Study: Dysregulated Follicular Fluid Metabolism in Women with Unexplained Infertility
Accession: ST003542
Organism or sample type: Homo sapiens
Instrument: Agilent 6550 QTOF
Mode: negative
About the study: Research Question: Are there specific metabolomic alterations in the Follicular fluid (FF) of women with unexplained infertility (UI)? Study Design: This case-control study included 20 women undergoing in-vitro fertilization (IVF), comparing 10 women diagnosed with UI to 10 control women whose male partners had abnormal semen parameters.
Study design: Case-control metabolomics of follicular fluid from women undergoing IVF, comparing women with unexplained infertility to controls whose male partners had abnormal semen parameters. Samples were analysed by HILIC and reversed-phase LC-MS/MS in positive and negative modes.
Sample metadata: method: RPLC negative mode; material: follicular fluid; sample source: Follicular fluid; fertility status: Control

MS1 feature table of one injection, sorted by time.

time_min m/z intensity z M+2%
6.32 251.0878 5.8e2 - -
6.32 559.0042 5.7e2 - -
6.34 332.9803 1.4e3 - -
6.34 320.9833 1.3e3 - -
6.34 476.9951 1.0e3 - -
6.34 212.9926 8.9e2 - -
6.34 215.1601 8.4e2 - -
6.34 491.1856 8.1e2 - -
6.34 256.9968 6.7e2 - -
6.34 158.9145 6.5e2 - -
6.34 445.8880 5.8e2 - -
6.38 352.9850 1.7e3 - -
6.38 244.9798 1.3e3 - -
6.38 427.1081 1.3e3 - -
6.38 497.3248 1.2e3 - -
6.38 331.1774 1.1e3 - -
6.38 490.2378 1.0e3 - -
6.38 532.9916 6.1e2 - -
6.38 552.9977 4.7e2 - -
6.40 345.1963 3.5e3 1 -
6.40 396.9895 1.7e3 - -
6.40 364.9818 1.5e3 - -
6.40 239.1578 1.4e3 - -
6.40 548.9972 8.4e2 - -
6.40 234.9890 8.1e2 - -
6.40 443.8907 7.6e2 - -
6.40 313.1380 7.2e2 - -
6.41 497.2561 3.3e3 1 40
6.41 326.9824 1.6e3 - -
6.41 282.9806 1.4e3 - -
6.41 222.9893 1.1e3 - -
6.41 159.8546 1.1e3 - -
6.41 375.2032 7.4e2 - -
6.41 545.0076 7.1e2 - -
6.41 159.8733 6.8e2 - -
6.41 491.2460 6.6e2 - -
6.41 440.1292 5.5e2 - -
6.44 177.8388 2.6e3 - -
6.44 228.9846 1.6e3 - -
6.44 470.9964 1.4e3 - -
